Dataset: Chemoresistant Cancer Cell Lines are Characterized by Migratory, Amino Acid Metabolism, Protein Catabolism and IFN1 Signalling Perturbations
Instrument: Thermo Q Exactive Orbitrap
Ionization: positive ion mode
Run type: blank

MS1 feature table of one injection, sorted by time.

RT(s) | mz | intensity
1306 | 118.091 | 6.9e4
1307 | 176.924 | 1.0e5
1307 | 141.051 | 8.4e4
1308 | 97.991 | 8.0e5
1308 | 144.963 | 5.1e5
1308 | 222.872 | 1.1e5
1308 | 315.043 | 1.0e5
1308 | 146.971 | 3.1e5
1308 | 164.912 | 9.6e4
1309 | 100.112 | 1.7e5
1309 | 327.847 | 1.7e5
1309 | 146.935 | 1.3e5
1309 | 153.859 | 1.1e5
1309 | 85.064 | 8.4e4
1309 | 100.076 | 6.6e4
1310 | 144.957 | 2.2e5
1310 | 343.864 | 1.2e5
1310 | 180.045 | 9.5e4
1310 | 114.055 | 8.9e4
1311 | 142.948 | 7.7e5
1311 | 145.030 | 3.0e5
1311 | 146.965 | 1.9e5
1311 | 151.862 | 1.5e5
1311 | 456.353 | 9.7e4
1312 | 97.991 | 7.5e5
1312 | 145.001 | 5.5e5
1312 | 217.950 | 2.8e5
1312 | 241.917 | 2.4e5
1312 | 243.913 | 1.6e5
1312 | 239.932 | 1.3e5
1313 | 144.960 | 4.5e5
1313 | 147.001 | 2.2e5
1313 | 212.128 | 1.9e5
1313 | 145.097 | 1.2e5
1313 | 111.056 | 1.1e5
1313 | 86.096 | 9.1e4
1314 | 144.938 | 3.0e5
1314 | 159.113 | 1.6e5
1314 | 330.124 | 1.3e5
1314 | 219.899 | 1.1e5
1314 | 275.921 | 9.3e4
1314 | 608.384 | 8.3e4
1315 | 227.677 | 1.4e5
1315 | 173.081 | 1.1e5
1315 | 142.117 | 9.9e4
1315 | 164.092 | 9.6e4
1316 | 144.963 | 5.4e5
1316 | 146.961 | 2.7e5
1316 | 188.128 | 1.3e5
1316 | 213.911 | 1.2e5
1317 | 171.102 | 1.4e5
1317 | 158.922 | 1.2e5
1317 | 147.113 | 1.2e5
1317 | 217.917 | 9.5e4
1318 | 392.287 | 1.2e5
1320 | 145.007 | 1.4e5
1320 | 144.066 | 9.5e4
1320 | 105.957 | 9.2e4
1321 | 344.227 | 1.1e5
1321 | 145.868 | 1.1e5
1321 | 212.015 | 8.7e4
1322 | 111.044 | 6.4e4
1322 | 252.144 | 6.1e4
1323 | 218.951 | 1.5e5
1323 | 129.958 | 8.7e4
1323 | 285.817 | 6.8e4
1324 | 203.053 | 8.9e4
1324 | 249.157 | 1.4e5
1324 | 171.102 | 1.1e5
1325 | 100.112 | 2.0e5
1325 | 160.097 | 1.2e5
1325 | 169.086 | 1.0e5
1325 | 616.429 | 9.3e4
1326 | 144.103 | 1.2e5
1326 | 343.306 | 1.1e5
1326 | 279.159 | 1.1e5
1326 | 564.358 | 8.7e4
1326 | 174.113 | 7.3e4
1327 | 146.996 | 2.0e5
1327 | 221.898 | 8.9e4
1327 | 183.102 | 8.5e4
1328 | 331.756 | 1.5e5
1328 | 239.128 | 9.4e4
1328 | 172.097 | 7.6e4
1329 | 246.946 | 1.6e5
1329 | 173.081 | 1.1e5
1329 | 343.145 | 7.8e4
1329 | 162.076 | 6.7e4
1330 | 319.898 | 7.9e4
1330 | 285.817 | 7.2e4
1331 | 299.901 | 8.7e4
1331 | 144.066 | 8.6e4
1331 | 166.050 | 8.3e4
1332 | 139.969 | 7.9e4
1332 | 105.957 | 7.4e4
1333 | 171.102 | 1.3e5
1333 | 212.176 | 9.4e4
1333 | 227.138 | 7.0e4
1333 | 140.997 | 6.9e4
1333 | 126.102 | 6.9e4
1334 | 97.992 | 7.8e5
1334 | 201.924 | 1.0e5
1334 | 226.888 | 9.5e4
1334 | 153.859 | 9.1e4
1334 | 114.055 | 8.6e4
1334 | 616.427 | 8.1e4
1334 | 151.862 | 7.5e4
1335 | 195.968 | 1.0e5
1335 | 124.097 | 9.5e4
1336 | 357.283 | 1.0e5
1336 | 212.014 | 1.0e5
1336 | 161.950 | 9.8e4
1336 | 176.092 | 6.1e4
1337 | 144.973 | 5.3e5
1337 | 300.892 | 1.3e5
1337 | 182.023 | 1.0e5
1337 | 197.017 | 8.8e4
1338 | 113.071 | 1.1e5
1338 | 601.407 | 8.2e4
1338 | 120.065 | 8.0e4
1338 | 235.080 | 7.9e4
1338 | 153.091 | 6.0e4
1339 | 145.026 | 2.1e5
1339 | 102.055 | 1.5e5
1339 | 190.144 | 1.1e5
1339 | 92.058 | 7.0e4
1339 | 174.113 | 7.0e4
1340 | 262.907 | 2.1e5
1340 | 167.107 | 9.0e4
1340 | 142.086 | 8.5e4
1340 | 164.092 | 8.0e4
1340 | 256.176 | 9.7e4
1340 | 217.917 | 8.3e4
1340 | 220.948 | 6.9e4
1341 | 242.951 | 3.3e5
1341 | 240.925 | 1.7e5
1341 | 147.029 | 1.1e5
1341 | 145.097 | 9.4e4
1343 | 97.991 | 6.6e5
1343 | 300.847 | 8.6e4
1344 | 198.944 | 2.4e5
1344 | 297.917 | 1.2e5
1344 | 432.280 | 1.1e5
1344 | 146.957 | 1.1e5
1344 | 340.883 | 7.7e4
1345 | 144.967 | 3.3e5
1345 | 146.964 | 1.4e5
1345 | 144.928 | 1.1e5
1345 | 245.186 | 1.0e5
1345 | 232.191 | 7.9e4
1345 | 105.957 | 7.9e4
1345 | 183.138 | 5.9e4
1346 | 312.217 | 7.0e4
1347 | 220.925 | 1.6e5
1348 | 218.984 | 3.5e5
1348 | 173.081 | 9.6e4
1348 | 158.097 | 7.8e4
1349 | 160.181 | 8.7e4
1349 | 103.951 | 8.1e4
1349 | 146.936 | 8.0e4
1349 | 162.076 | 7.6e4
1349 | 158.082 | 7.6e4
1350 | 176.962 | 3.2e5
1350 | 145.006 | 2.6e5
1350 | 212.068 | 1.3e5
1351 | 285.817 | 8.1e4
1351 | 97.958 | 7.0e4
1351 | 702.496 | 6.3e4
1352 | 144.963 | 4.3e5
1352 | 147.003 | 1.9e5
1352 | 351.752 | 8.7e4
1352 | 118.091 | 5.7e4
1353 | 246.133 | 6.5e4
1354 | 145.030 | 2.2e5
1354 | 136.021 | 9.4e4
1354 | 177.091 | 9.0e4
1354 | 133.968 | 7.3e4
1355 | 146.971 | 2.1e5
1355 | 169.086 | 8.3e4
1356 | 103.950 | 8.4e4
1356 | 157.028 | 7.5e4
1356 | 229.155 | 7.1e4
1357 | 144.959 | 2.7e5
1357 | 212.129 | 1.8e5
1357 | 212.056 | 1.0e5
1357 | 180.044 | 1.0e5
1357 | 327.847 | 9.0e4
1357 | 147.076 | 8.7e4
1357 | 189.113 | 7.7e4
1357 | 118.050 | 5.6e4
1358 | 185.117 | 9.1e4
1358 | 333.812 | 6.8e4
1358 | 216.160 | 6.3e4
1358 | 343.864 | 8.4e4
1358 | 311.185 | 6.6e4
1359 | 373.258 | 8.2e4
1359 | 300.892 | 7.7e4
1360 | 162.076 | 1.0e5
1360 | 276.181 | 6.2e4
1361 | 197.017 | 1.4e5
